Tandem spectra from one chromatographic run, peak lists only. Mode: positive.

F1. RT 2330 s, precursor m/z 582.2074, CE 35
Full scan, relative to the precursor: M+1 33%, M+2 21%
BEGIN PEAKS
223.0670=4
355.1045=15
370.9967=100
518.4868=5
519.1375=7
END PEAKS

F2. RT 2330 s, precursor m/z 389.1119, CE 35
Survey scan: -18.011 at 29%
BEGIN PEAKS
135.0527=6
149.1052=11
166.8470=6
223.0631=5
280.9960=4
297.0318=100
325.2071=4
343.0654=7
344.0889=5
371.1367=14
END PEAKS

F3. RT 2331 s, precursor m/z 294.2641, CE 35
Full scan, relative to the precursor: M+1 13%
BEGIN PEAKS
249.1227=100
END PEAKS

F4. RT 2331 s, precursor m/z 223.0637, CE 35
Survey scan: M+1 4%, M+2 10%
BEGIN PEAKS
207.0802=100
209.0744=8
END PEAKS

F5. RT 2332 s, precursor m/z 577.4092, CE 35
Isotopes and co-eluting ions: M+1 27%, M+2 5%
BEGIN PEAKS
452.3240=51
530.0431=4
531.1013=25
531.9537=100
558.9081=3
END PEAKS

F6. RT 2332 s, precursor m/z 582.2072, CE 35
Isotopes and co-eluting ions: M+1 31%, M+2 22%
BEGIN PEAKS
223.0403=4
355.1224=14
370.9938=100
518.8405=10
END PEAKS

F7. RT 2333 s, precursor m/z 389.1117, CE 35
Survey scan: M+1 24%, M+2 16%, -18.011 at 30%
BEGIN PEAKS
133.0879=3
135.0476=6
136.0812=6
149.1774=10
166.8126=8
223.1059=7
296.9549=100
325.2190=6
343.0176=7
344.0004=5
371.0042=20
END PEAKS

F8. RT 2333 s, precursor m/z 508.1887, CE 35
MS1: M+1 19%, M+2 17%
BEGIN PEAKS
149.1076=10
167.1381=5
223.1450=26
281.1393=9
297.0109=40
371.0293=80
444.4350=15
445.1167=84
462.4631=100
466.2771=3
467.1529=4
489.4464=4
490.4934=4
END PEAKS

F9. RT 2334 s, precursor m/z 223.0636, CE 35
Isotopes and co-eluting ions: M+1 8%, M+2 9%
BEGIN PEAKS
207.0403=100
209.1753=8
END PEAKS

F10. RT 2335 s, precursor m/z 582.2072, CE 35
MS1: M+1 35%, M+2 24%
BEGIN PEAKS
223.0526=5
355.0812=10
356.1307=4
370.9971=100
372.0201=14
518.9477=11
519.9914=3
END PEAKS

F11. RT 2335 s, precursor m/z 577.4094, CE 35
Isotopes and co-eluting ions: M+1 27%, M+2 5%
BEGIN PEAKS
277.1215=6
312.7881=5
359.3591=8
362.1215=7
414.4499=6
452.3239=44
497.7015=5
506.6666=5
514.2283=18
531.0635=33
532.0100=100
535.5023=5
536.2421=8
541.5787=14
548.3104=7
559.3215=54
560.3401=7
561.3271=5
END PEAKS

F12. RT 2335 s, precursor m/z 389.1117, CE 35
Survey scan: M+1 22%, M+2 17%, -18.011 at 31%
BEGIN PEAKS
135.1150=4
136.0385=4
149.0479=10
166.9431=7
223.1164=6
296.9769=100
325.1002=5
342.8906=5
370.3954=5
371.0769=13
END PEAKS

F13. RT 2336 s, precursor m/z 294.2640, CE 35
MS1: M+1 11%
BEGIN PEAKS
249.0976=100
END PEAKS

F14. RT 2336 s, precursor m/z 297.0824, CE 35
BEGIN PEAKS
279.2131=3
281.0677=100
END PEAKS

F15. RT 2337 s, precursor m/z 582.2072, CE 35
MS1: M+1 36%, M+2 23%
BEGIN PEAKS
223.1022=4
355.0542=11
370.9235=100
372.0926=16
518.8483=11
END PEAKS

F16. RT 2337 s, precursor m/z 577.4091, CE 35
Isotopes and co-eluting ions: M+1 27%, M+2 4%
BEGIN PEAKS
216.2644=25
221.1313=12
246.8964=14
281.2831=14
299.3085=12
448.7152=13
452.3058=81
463.3487=23
477.2496=18
497.8918=26
514.2676=19
521.5958=39
531.0377=55
532.0771=100
536.1403=23
540.8210=13
559.1039=54
560.2465=46
END PEAKS

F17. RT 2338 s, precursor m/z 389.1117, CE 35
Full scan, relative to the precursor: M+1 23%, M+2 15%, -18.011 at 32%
BEGIN PEAKS
133.0441=6
135.0763=10
136.1473=5
149.1599=12
166.9097=10
223.1351=6
281.0822=3
297.0966=100
325.2777=7
326.1261=3
343.1071=7
344.1082=5
371.2068=18
END PEAKS

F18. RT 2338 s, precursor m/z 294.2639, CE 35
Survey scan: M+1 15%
BEGIN PEAKS
249.0874=100
END PEAKS

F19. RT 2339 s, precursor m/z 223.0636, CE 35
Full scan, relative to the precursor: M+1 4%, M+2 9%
BEGIN PEAKS
207.1466=100
209.0262=9
END PEAKS

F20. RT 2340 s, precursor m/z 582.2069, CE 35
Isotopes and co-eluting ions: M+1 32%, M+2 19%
BEGIN PEAKS
223.0518=5
355.1076=13
370.9795=100
372.0273=12
518.9443=9
END PEAKS

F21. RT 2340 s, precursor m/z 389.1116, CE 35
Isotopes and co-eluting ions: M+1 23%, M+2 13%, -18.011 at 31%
BEGIN PEAKS
133.1215=4
135.0081=5
136.0945=3
149.0569=12
167.0070=8
223.0732=4
281.0996=3
296.9417=100
325.3877=7
343.1926=5
371.2207=13
END PEAKS

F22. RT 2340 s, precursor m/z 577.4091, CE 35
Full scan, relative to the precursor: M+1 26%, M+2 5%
BEGIN PEAKS
245.1345=10
253.1796=22
265.2344=23
300.0169=9
309.0241=12
334.1973=13
370.6938=11
415.2283=14
426.2402=18
452.3909=50
513.0807=10
517.5460=9
531.2175=100
532.1111=48
545.2900=17
549.4656=9
559.3335=47
562.2465=12
END PEAKS

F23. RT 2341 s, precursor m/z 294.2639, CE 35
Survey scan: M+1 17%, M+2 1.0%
BEGIN PEAKS
249.0488=100
END PEAKS

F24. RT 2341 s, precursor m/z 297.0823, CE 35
BEGIN PEAKS
279.0756=4
281.1446=100
END PEAKS

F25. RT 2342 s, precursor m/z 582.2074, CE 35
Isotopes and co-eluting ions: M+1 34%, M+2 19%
BEGIN PEAKS
223.1748=5
355.1279=12
370.9870=100
372.0140=15
518.8560=10
END PEAKS

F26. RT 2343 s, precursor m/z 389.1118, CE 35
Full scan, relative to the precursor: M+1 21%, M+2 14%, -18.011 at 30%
BEGIN PEAKS
133.1165=4
134.9692=5
135.9859=5
137.0868=3
149.1662=13
166.8036=11
223.2455=4
281.1198=3
296.9711=100
325.1113=6
343.0205=4
347.8654=3
370.9425=18
END PEAKS

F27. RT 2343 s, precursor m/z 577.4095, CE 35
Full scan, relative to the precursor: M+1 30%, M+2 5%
BEGIN PEAKS
277.9907=27
279.1454=11
325.2363=9
354.9364=8
414.2053=12
426.1403=9
452.4680=57
487.4394=20
513.3395=11
530.7975=75
531.7910=100
532.4283=42
533.0480=40
535.8364=44
536.6951=23
541.1016=11
548.5728=13
559.1323=35
END PEAKS

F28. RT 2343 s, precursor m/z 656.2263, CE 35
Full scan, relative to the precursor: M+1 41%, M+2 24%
BEGIN PEAKS
191.1641=3
207.0760=15
223.1720=23
267.0869=14
281.0721=8
296.9752=9
341.0876=4
355.1561=64
370.9524=100
428.8881=13
445.0422=24
543.2713=4
592.5286=24
593.4001=5
611.3823=4
637.2938=3
638.5025=4
END PEAKS

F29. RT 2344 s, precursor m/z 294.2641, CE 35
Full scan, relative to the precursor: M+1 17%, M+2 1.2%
BEGIN PEAKS
249.0607=100
END PEAKS

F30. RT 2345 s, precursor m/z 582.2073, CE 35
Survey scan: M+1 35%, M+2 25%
BEGIN PEAKS
223.1523=4
355.0535=14
370.9087=100
372.0441=13
518.7456=13
END PEAKS

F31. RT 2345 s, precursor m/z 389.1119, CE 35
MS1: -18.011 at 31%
BEGIN PEAKS
133.1274=4
135.0670=3
149.1194=13
166.8928=8
223.1428=6
280.8844=4
296.9166=100
325.0250=3
326.0291=3
343.2117=8
344.0970=3
371.0130=18
END PEAKS

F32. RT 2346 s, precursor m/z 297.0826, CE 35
BEGIN PEAKS
279.2071=3
281.1127=100
END PEAKS

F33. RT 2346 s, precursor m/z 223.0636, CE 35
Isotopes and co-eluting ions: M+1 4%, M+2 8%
BEGIN PEAKS
207.1001=100
209.0389=8
END PEAKS

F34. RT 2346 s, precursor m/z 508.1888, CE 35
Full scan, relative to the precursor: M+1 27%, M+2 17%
BEGIN PEAKS
149.1649=8
166.8359=11
207.1428=6
223.0930=27
281.0293=6
297.0304=34
371.0298=58
444.8334=100
461.7031=11
462.4745=72
489.3597=4
END PEAKS

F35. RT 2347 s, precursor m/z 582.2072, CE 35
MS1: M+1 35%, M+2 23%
BEGIN PEAKS
223.1879=3
355.0615=11
356.0605=4
370.9401=100
372.0186=14
518.8879=12
END PEAKS

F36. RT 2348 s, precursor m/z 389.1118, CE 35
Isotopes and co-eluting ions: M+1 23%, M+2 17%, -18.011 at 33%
BEGIN PEAKS
133.0907=4
135.0869=6
149.1529=15
166.8604=9
223.1154=7
281.0276=4
296.9243=100
343.2041=4
344.1613=4
370.9366=18
END PEAKS

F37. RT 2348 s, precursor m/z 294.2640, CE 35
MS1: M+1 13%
BEGIN PEAKS
249.0735=100
END PEAKS

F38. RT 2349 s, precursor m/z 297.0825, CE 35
BEGIN PEAKS
281.0724=100
END PEAKS

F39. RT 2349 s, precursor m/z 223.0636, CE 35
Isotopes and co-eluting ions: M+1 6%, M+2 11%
BEGIN PEAKS
207.0637=100
208.9672=10
END PEAKS

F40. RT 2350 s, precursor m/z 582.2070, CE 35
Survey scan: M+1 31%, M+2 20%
BEGIN PEAKS
223.1507=5
355.0187=13
370.9393=100
371.9861=14
518.4128=6
519.0548=6
END PEAKS

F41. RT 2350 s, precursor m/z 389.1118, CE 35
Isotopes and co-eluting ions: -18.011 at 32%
BEGIN PEAKS
135.0538=5
149.0579=7
166.9830=8
223.1336=5
281.0798=3
296.9628=100
325.1466=6
342.9793=5
344.1216=4
370.9253=19
END PEAKS

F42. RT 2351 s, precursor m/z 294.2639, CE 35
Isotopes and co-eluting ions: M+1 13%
BEGIN PEAKS
249.1689=100
END PEAKS

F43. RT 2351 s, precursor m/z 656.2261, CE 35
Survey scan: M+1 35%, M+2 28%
BEGIN PEAKS
190.9699=4
207.0740=11
223.0956=31
267.0665=8
281.2691=6
296.9348=5
355.0565=54
371.0141=100
428.9362=13
445.0367=47
585.4246=4
592.1871=4
592.9108=19
609.7983=3
637.4999=9
638.3768=10
647.6299=4
END PEAKS

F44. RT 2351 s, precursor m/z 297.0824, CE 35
BEGIN PEAKS
281.0503=100
END PEAKS

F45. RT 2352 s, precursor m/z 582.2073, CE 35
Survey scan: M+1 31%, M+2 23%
BEGIN PEAKS
223.1016=5
355.0774=11
356.2272=3
371.0172=100
372.0540=15
518.4141=4
519.0417=10
END PEAKS

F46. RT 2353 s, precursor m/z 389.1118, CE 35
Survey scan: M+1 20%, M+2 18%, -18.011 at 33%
BEGIN PEAKS
135.1125=4
136.0769=4
149.0696=13
167.0645=4
223.0755=5
281.1279=4
296.9576=100
325.1204=6
342.9284=6
343.9859=4
347.9150=3
370.3578=3
371.0709=18
END PEAKS

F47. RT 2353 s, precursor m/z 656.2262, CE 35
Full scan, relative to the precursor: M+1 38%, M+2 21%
BEGIN PEAKS
207.1154=11
223.1332=20
267.1146=11
281.0279=3
296.9708=5
355.0652=50
370.9420=100
428.9990=6
444.9383=29
592.5617=26
END PEAKS

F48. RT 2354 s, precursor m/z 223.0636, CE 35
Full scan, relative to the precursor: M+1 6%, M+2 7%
BEGIN PEAKS
207.0824=100
208.9254=8
END PEAKS

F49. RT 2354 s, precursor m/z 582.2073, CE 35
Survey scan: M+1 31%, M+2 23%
BEGIN PEAKS
223.1693=6
224.1634=3
355.0792=8
356.0853=16
370.9428=49
372.0284=100
519.7994=18
537.4437=4
565.2775=5
END PEAKS

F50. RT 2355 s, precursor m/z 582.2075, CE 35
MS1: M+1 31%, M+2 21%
BEGIN PEAKS
223.0905=5
355.1535=13
370.9671=100
371.9689=14
518.8425=9
END PEAKS

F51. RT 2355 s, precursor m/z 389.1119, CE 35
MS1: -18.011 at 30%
BEGIN PEAKS
135.1012=4
136.0123=3
149.1897=11
166.8329=6
223.0995=5
281.1442=4
296.9403=100
325.2567=5
343.0574=4
370.9690=21
END PEAKS

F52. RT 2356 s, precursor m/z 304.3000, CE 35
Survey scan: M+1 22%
BEGIN PEAKS
91.0546=100
241.0026=3
258.0688=4
259.0755=3
262.8782=14
263.9696=5
286.1367=7
END PEAKS

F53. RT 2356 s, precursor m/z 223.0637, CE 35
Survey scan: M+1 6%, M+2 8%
BEGIN PEAKS
207.0667=100
209.0410=9
END PEAKS

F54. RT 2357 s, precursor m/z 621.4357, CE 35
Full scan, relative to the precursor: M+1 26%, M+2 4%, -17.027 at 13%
BEGIN PEAKS
388.2208=3
461.8168=4
496.2910=100
524.1011=3
548.1926=7
558.1649=5
573.4730=4
574.5490=22
575.3774=54
576.1028=59
577.2117=3
583.2443=4
585.1010=5
590.4669=5
603.2028=27
604.1113=3
612.1424=3
621.4395=5
END PEAKS

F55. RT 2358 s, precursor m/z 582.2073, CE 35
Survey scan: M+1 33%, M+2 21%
BEGIN PEAKS
223.1434=3
355.1852=13
370.9480=100
371.9445=14
518.7247=12
519.9039=4
END PEAKS

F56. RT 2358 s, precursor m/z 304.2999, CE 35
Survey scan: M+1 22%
BEGIN PEAKS
91.0259=15
212.2151=100
END PEAKS

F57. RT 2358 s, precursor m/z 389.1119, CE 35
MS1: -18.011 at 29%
BEGIN PEAKS
135.0236=5
136.0434=4
149.1699=12
166.9079=5
223.1310=7
296.9315=100
325.1398=5
343.2703=4
371.2138=18
END PEAKS

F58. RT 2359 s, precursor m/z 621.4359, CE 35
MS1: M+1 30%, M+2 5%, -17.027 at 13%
BEGIN PEAKS
256.1515=5
265.2133=4
311.3539=4
388.7401=4
399.9739=7
461.3878=4
473.0113=5
496.2388=100
522.3820=7
539.9079=12
568.5046=5
574.2332=6
575.4456=63
576.0964=44
577.5230=6
578.2355=5
603.2180=24
604.0619=4
END PEAKS

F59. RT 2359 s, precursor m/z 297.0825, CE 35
BEGIN PEAKS
281.1005=100
END PEAKS

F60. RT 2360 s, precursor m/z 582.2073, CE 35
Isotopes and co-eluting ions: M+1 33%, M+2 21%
BEGIN PEAKS
223.1611=4
355.0760=12
370.9841=100
372.0350=12
518.8137=12
END PEAKS

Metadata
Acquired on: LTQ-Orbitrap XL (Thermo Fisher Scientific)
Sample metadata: blank injection
Data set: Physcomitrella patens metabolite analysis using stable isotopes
